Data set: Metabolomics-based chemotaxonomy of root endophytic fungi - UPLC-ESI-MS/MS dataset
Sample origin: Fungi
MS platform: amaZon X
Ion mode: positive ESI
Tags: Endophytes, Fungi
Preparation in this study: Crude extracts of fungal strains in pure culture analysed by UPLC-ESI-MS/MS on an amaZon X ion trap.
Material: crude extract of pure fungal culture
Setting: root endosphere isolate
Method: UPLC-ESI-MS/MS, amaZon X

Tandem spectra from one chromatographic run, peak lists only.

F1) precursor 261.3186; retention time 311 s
peak;m/z;Abundance
1;219.021;100
2;243.031;93
3;242.008;53
4;232.903;26
5;187.067;25
6;201.104;18
7;215.015;13
8;233.107;12
9;231.163;12
10;216.945;10
11;216.135;9
12;218.008;9
13;136.022;9
14;134.085;9

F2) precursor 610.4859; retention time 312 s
peak;m/z;Abundance
1;591.030;100
2;592.068;76
3;593.059;44
4;573.984;33
5;594.117;27
6;347.026;26
7;285.036;22
8;573.070;17
9;567.067;15
10;324.992;15
11;575.947;14
12;481.164;14
13;333.095;12
14;466.107;11

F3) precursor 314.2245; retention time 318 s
peak;m/z;Abundance
1;177.025;100
2;254.971;27
3;145.015;15
4;178.030;7

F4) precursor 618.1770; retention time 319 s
peak;m/z;Abundance
1;481.155;100
2;488.106;22
3;357.129;22
4;482.139;20
5;358.155;7
6;298.105;6
7;489.053;5
8;460.162;5

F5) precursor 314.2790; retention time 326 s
peak;m/z;Abundance
1;177.020;100
2;295.111;22
3;254.973;20
4;145.001;14
5;297.083;10
6;190.991;6
7;239.108;5
8;178.111;5

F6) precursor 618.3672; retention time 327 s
peak;m/z;Abundance
1;481.143;100
2;488.112;85
3;357.104;58
4;489.189;24
5;482.119;19
6;600.072;19
7;460.099;13
8;297.048;12
9;325.130;12
10;297.998;11
11;295.189;10
12;399.336;8
13;602.091;7
14;326.069;7

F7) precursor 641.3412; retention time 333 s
peak;m/z;Abundance
1;623.148;100
2;624.121;34
3;488.117;15
4;489.085;6
5;487.088;4

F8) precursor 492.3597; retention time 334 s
peak;m/z;Abundance
1;338.104;100
2;474.142;93
3;201.036;46
4;355.055;45
5;475.149;33
6;339.087;20
7;337.139;14
8;311.045;12
9;473.055;9
10;476.150;7
11;356.035;7
12;137.125;6
13;444.951;5
14;325.072;5

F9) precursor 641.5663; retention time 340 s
peak;m/z;Abundance
1;623.132;100
2;624.105;51
3;625.110;42
4;622.163;28
5;501.133;25
6;259.085;17
7;354.082;15
8;462.151;14
9;488.129;13
10;503.140;11
11;338.119;11
12;487.122;5
13;461.186;5
14;489.148;5

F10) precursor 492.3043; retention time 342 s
peak;m/z;Abundance
1;354.118;100
2;473.114;49
3;474.126;39
4;355.066;36
5;475.099;36
6;338.078;15
7;475.905;13
8;463.914;13
9;465.890;13
10;177.051;12
11;447.041;12
12;329.059;11
13;337.095;11
14;461.068;10

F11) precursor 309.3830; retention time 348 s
peak;m/z;Abundance
1;281.070;100
2;291.083;65
3;263.910;23
4;290.050;18
5;292.940;18
6;282.058;17
7;263.052;16
8;273.048;15
9;292.104;15
10;293.129;13
11;196.018;13
12;275.142;12
13;211.020;11
14;221.119;11

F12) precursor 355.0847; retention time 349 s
peak;m/z;Abundance
1;337.065;100
2;319.060;65
3;338.044;21
4;156.037;13
5;335.117;7
6;320.052;6
7;336.108;5
8;323.003;4
9;155.053;4

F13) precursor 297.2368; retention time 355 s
peak;m/z;Abundance
1;279.071;100
2;197.016;17
3;261.074;13
4;280.076;10
5;179.052;8
6;225.059;8
7;235.084;7
8;193.051;6

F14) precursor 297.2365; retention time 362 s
peak;m/z;Abundance
1;279.059;100
2;261.101;15
3;197.035;14
4;225.043;12
5;280.051;8
6;235.124;7
7;179.070;6
8;193.035;5
9;277.133;5

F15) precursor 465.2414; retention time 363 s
peak;m/z;Abundance
1;319.074;100
2;447.070;50
3;446.121;37
4;448.995;35
5;406.964;28
6;320.065;21
7;448.079;20
8;445.204;18
9;420.993;13
10;420.068;12
11;405.105;12
12;301.105;10
13;327.108;9
14;429.144;9

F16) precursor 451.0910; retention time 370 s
peak;m/z;Abundance
1;255.029;100
2;253.992;99
3;433.139;79
4;252.834;71
5;320.238;61
6;434.103;53
7;421.100;45
8;319.022;38
9;430.979;37
10;422.118;33
11;251.992;31
12;423.013;30
13;432.206;30
14;207.991;28

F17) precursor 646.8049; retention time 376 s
peak;m/z;Abundance
1;556.017;100
2;557.003;45
3;353.251;39
4;610.101;33
5;555.022;32
6;628.044;28
7;583.055;23
8;611.110;19
9;627.036;19
10;465.987;17
11;573.060;17
12;629.027;15
13;539.984;15
14;538.017;15

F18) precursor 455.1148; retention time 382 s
peak;m/z;Abundance
1;437.132;100
2;418.134;95
3;419.149;49
4;436.147;32
5;425.152;19
6;238.017;17
7;438.136;16
8;256.051;14
9;255.012;11
10;420.141;10
11;435.207;8
12;239.041;8
13;378.156;7
14;236.023;6

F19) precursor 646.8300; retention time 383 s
peak;m/z;Abundance
1;353.195;100
2;351.160;41
3;627.014;32
4;630.108;31
5;556.021;29
6;628.940;28
7;628.040;23
8;556.947;20
9;610.126;17
10;447.105;15
11;445.226;13
12;355.212;12
13;317.140;12
14;520.051;12

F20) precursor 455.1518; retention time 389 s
peak;m/z;Abundance
1;437.151;100
2;418.154;85
3;419.148;59
4;436.194;38
5;438.174;27
6;420.173;18
7;411.102;18
8;435.187;17
9;238.049;16
10;239.051;11
11;255.048;10
12;236.024;7
13;382.146;7
14;436.740;6

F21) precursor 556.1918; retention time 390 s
peak;m/z;Abundance
1;538.125;100
2;537.070;90
3;539.116;70
4;536.100;65
5;455.130;25
6;263.016;25
7;241.014;20
8;521.082;18
9;520.155;16
10;355.062;13
11;245.036;11
12;242.031;11
13;454.166;11
14;519.158;10

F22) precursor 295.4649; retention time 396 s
peak;m/z;Abundance
1;277.090;100
2;209.038;100
3;259.022;75
4;233.073;34
5;221.026;23
6;241.005;17
7;195.006;13
8;210.000;12
9;231.148;11
10;278.121;11
11;260.059;9
12;210.962;9
13;218.020;9
14;235.008;7

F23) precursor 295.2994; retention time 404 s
peak;m/z;Abundance
1;277.048;100
2;209.015;90
3;259.067;72
4;275.158;64
5;233.059;23
6;276.197;22
7;221.004;19
8;257.098;15
9;241.078;13
10;195.005;12
11;278.080;11
12;231.031;10
13;211.013;9
14;260.106;8

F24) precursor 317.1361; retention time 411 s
peak;m/z;Abundance
1;297.191;100
2;289.010;75
3;298.952;45
4;279.186;42
5;298.174;31
6;280.134;13
7;299.158;12
8;273.152;11
9;203.080;11
10;173.015;10
11;269.049;10
12;271.148;9
13;246.071;8
14;188.965;8

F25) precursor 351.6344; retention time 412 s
peak;m/z;Abundance
1;333.143;100
2;332.188;32
3;335.165;29
4;334.051;28
5;239.078;24
6;223.076;22
7;331.993;22
8;277.065;17
9;276.168;14
10;304.973;13
11;315.191;11
12;272.312;11
13;321.961;10
14;171.088;9

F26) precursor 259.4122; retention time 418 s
peak;m/z;Abundance
1;184.149;100
2;199.149;33
3;156.187;23
4;141.141;15
5;210.137;13
6;149.152;12
7;227.078;11
8;241.077;8
9;166.109;8
10;123.096;6
11;103.073;6
12;167.149;5
13;117.094;5
14;187.143;5

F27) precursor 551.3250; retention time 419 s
peak;m/z;Abundance
1;533.297;100
2;534.294;38
3;519.299;30
4;531.272;16
5;535.217;14
6;515.297;12
7;532.243;11
8;520.384;9
9;517.335;6
10;347.171;6
11;516.160;5
12;491.008;4
13;549.342;4

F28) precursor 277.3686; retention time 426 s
peak;m/z;Abundance
1;135.126;100
2;241.192;51
3;149.122;51
4;259.157;42
5;195.095;31
6;121.118;27
7;107.077;21
8;163.101;19
9;221.150;15
10;177.124;15
11;159.126;14
12;145.110;13
13;181.080;10
14;185.104;10

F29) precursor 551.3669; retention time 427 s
peak;m/z;Abundance
1;533.348;100
2;467.225;94
3;533.070;47
4;532.025;36
5;532.355;35
6;534.076;34
7;534.286;23
8;535.297;20
9;515.149;17
10;225.055;15
11;468.182;15
12;522.920;15
13;514.108;14
14;522.455;14

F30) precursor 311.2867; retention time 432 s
peak;m/z;Abundance
1;293.087;100
2;275.085;30
3;239.049;15
4;294.078;15
5;211.036;10
6;193.085;9
7;221.071;8
8;249.135;8
9;207.076;6
10;276.128;5

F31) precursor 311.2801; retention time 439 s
peak;m/z;Abundance
1;293.097;100
2;275.091;27
3;291.107;22
4;239.060;12
5;294.082;11
6;249.149;10
7;221.029;9
8;211.064;9
9;292.161;7
10;193.069;6
11;247.120;5
12;207.094;5

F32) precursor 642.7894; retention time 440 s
peak;m/z;Abundance
1;333.080;100
2;623.063;42
3;625.061;22
4;624.010;13
5;334.093;11
6;331.064;10
7;335.149;9
8;606.083;7
9;473.103;6
10;330.044;6
11;498.126;6
12;315.099;6
13;606.999;6
14;348.194;5

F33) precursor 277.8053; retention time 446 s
peak;m/z;Abundance
1;149.089;100
2;259.187;65
3;135.094;54
4;241.161;52
5;107.136;39
6;260.177;37
7;163.107;32
8;161.116;30
9;159.175;28
10;147.071;27
11;119.104;22
12;181.081;21
13;195.035;19
14;235.129;18

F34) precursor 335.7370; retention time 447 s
peak;m/z;Abundance
1;317.162;100
2;319.208;55
3;316.159;32
4;318.166;19
5;207.063;6

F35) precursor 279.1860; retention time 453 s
peak;m/z;Abundance
1;261.194;100
2;243.146;81
3;121.148;48
4;109.098;44
5;123.114;39
6;135.108;38
7;259.158;37
8;149.125;37
9;173.162;32
10;181.067;31
11;179.123;29
12;209.116;28
13;187.166;27
14;165.123;27

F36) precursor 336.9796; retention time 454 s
peak;m/z;Abundance
1;317.169;100
2;319.172;70
3;318.174;21
4;320.170;11

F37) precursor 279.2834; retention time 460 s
peak;m/z;Abundance
1;261.176;100
2;243.154;90
3;109.142;31
4;123.147;31
5;147.127;23
6;135.130;23
7;151.130;19
8;173.118;19
9;165.124;19
10;145.108;18
11;187.122;18
12;133.092;17
13;149.138;15
14;161.090;15

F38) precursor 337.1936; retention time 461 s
peak;m/z;Abundance
1;319.182;100
2;317.184;87
3;318.206;19
4;320.200;17

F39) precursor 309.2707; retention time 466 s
peak;m/z;Abundance
1;223.039;100
2;291.070;73
3;273.070;59
4;235.022;17
5;247.087;16
6;224.034;11
7;274.075;11
8;209.039;10
9;292.081;9
10;255.068;8
11;224.971;8
12;245.103;7
13;249.030;6
14;241.049;6

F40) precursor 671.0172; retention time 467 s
peak;m/z;Abundance
1;652.066;100
2;653.091;76
3;599.020;58
4;583.061;34
5;656.080;33
6;596.074;28
7;654.084;25
8;584.043;24
9;600.009;23
10;601.014;22
11;597.013;19
12;634.068;19
13;516.569;16
14;551.045;16

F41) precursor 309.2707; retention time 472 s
peak;m/z;Abundance
1;223.007;100
2;291.080;72
3;273.059;54
4;235.053;18
5;247.091;14
6;224.051;12
7;208.996;11
8;292.074;8
9;225.034;7
10;245.104;7
11;255.084;7
12;249.035;6
13;274.081;5

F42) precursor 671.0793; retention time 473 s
peak;m/z;Abundance
1;652.082;100
2;653.076;53
3;551.028;18
4;656.048;17
5;599.025;17
6;583.962;16
7;596.993;14
8;596.014;14
9;583.079;14
10;611.044;14
11;655.073;13
12;567.013;13
13;601.028;13
14;654.088;12

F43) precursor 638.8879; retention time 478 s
peak;m/z;Abundance
1;612.269;100
2;331.100;26
3;613.253;25
4;465.223;18
5;619.172;6
6;329.189;5
7;468.199;5
8;620.223;5
9;506.139;4
10;538.241;4

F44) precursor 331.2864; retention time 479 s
peak;m/z;Abundance
1;311.134;100
2;295.197;98
3;312.061;71
4;313.181;44
5;303.174;36
6;328.991;31
7;269.180;30
8;312.202;25
9;201.142;25
10;302.116;22
11;211.213;21
12;308.741;18
13;180.026;18
14;111.053;17

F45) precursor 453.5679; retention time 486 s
peak;m/z;Abundance
1;435.313;100
2;436.214;58
3;437.168;39
4;365.258;36
5;434.157;31
6;433.297;25
7;391.267;24
8;417.257;24
9;337.192;22
10;363.272;15
11;406.060;13
12;393.208;12
13;283.109;12
14;281.090;11

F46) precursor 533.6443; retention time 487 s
peak;m/z;Abundance
1;515.310;100
2;516.292;40
3;513.328;29
4;503.289;27
5;472.199;23
6;514.321;16
7;517.165;13
8;363.202;11
9;497.241;10
10;502.351;9
11;473.168;7
12;504.455;6
13;501.348;5
14;487.175;5

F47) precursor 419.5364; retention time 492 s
peak;m/z;Abundance
1;383.281;100
2;365.312;93
3;401.171;73
4;347.267;44
5;366.311;29
6;384.242;22
7;348.283;17
8;402.179;14
9;383.810;6
10;329.287;5

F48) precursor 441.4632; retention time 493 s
peak;m/z;Abundance
1;423.176;100
2;405.229;77
3;407.284;50
4;331.040;49
5;422.265;46
6;351.224;33
7;337.147;29
8;424.151;28
9;368.025;28
10;281.139;27
11;329.295;25
12;366.256;19
13;251.094;19
14;424.920;19

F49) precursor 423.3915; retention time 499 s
peak;m/z;Abundance
1;324.367;100
2;405.244;84
3;351.162;74
4;369.180;44
5;310.095;41
6;251.074;38
7;195.007;37
8;295.126;35
9;296.230;31
10;387.277;27
11;406.226;27
12;277.109;26
13;344.962;26
14;385.285;25

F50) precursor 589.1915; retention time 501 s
peak;m/z;Abundance
1;328.997;100
2;571.010;59
3;570.215;45
4;569.245;37
5;571.976;24
6;552.944;23
7;555.002;18
8;330.080;16
9;552.140;15
10;311.048;14
11;485.034;13
12;529.029;12
13;573.025;12
14;527.134;12

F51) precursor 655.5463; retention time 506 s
peak;m/z;Abundance
1;627.229;100
2;569.158;73
3;628.250;36
4;523.204;25
5;412.149;24
6;570.134;18
7;508.223;11
8;629.261;10
9;385.184;9
10;524.174;8
11;395.090;8
12;247.057;7
13;413.183;7
14;480.222;6

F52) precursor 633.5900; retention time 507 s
peak;m/z;Abundance
1;605.237;100
2;606.263;45
3;615.214;43
4;486.184;27
5;391.173;27
6;243.078;15
7;390.146;14
8;616.191;14
9;225.113;13
10;502.252;12
11;588.174;11
12;607.180;10
13;372.178;9
14;487.213;9

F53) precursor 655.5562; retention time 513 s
peak;m/z;Abundance
1;508.197;100
2;627.236;84
3;569.152;61
4;395.147;52
5;636.190;37
6;637.246;33
7;628.214;33
8;462.187;28
9;523.166;22
10;509.187;20
11;570.184;18
12;377.134;18
13;629.193;18
14;638.284;16

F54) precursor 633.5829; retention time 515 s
peak;m/z;Abundance
1;605.282;100
2;615.161;87
3;616.246;52
4;486.206;48
5;606.183;41
6;440.226;30
7;487.168;27
8;468.177;22
9;614.153;21
10;588.262;18
11;617.133;16
12;391.196;15
13;471.346;13
14;458.259;13

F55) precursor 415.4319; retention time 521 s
peak;m/z;Abundance
1;119.115;100
2;295.065;34
3;133.068;19
4;397.120;16
5;277.018;15
6;247.035;7
7;279.032;7
8;258.996;6
9;120.135;5
10;151.075;4

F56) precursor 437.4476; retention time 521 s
peak;m/z;Abundance
1;303.073;100
2;258.964;11
3;304.071;11
4;407.111;10
5;377.045;9
6;305.112;8
7;421.107;7
8;418.303;6
9;418.929;6
10;309.022;5
11;399.235;4

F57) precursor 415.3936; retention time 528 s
peak;m/z;Abundance
1;119.101;100
2;397.263;97
3;295.061;26
4;379.301;23
5;133.082;18
6;398.215;18
7;120.072;12
8;380.263;9
9;277.047;8
10;395.285;8
11;127.022;6
12;246.925;5
13;351.229;5
14;151.080;5

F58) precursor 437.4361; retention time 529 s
peak;m/z;Abundance
1;303.059;100
2;417.341;30
3;418.244;28
4;419.174;23
5;421.278;22
6;399.284;21
7;304.068;16
8;383.201;14
9;391.155;13
10;407.026;12
11;389.908;11
12;243.141;10
13;403.293;10
14;420.298;8

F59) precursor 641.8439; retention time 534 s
peak;m/z;Abundance
1;613.293;100
2;614.250;34
3;555.185;27
4;398.200;15
5;251.125;13
6;509.210;11
7;556.150;6
8;466.213;5
9;615.277;5
10;385.189;5

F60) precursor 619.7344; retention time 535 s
peak;m/z;Abundance
1;591.268;100
2;601.240;49
3;592.272;47
4;391.199;28
5;211.145;27
6;229.112;26
7;602.220;14
8;472.243;13
9;502.193;12
10;376.205;10
11;603.267;9
12;259.133;9
13;409.122;7
14;392.148;7
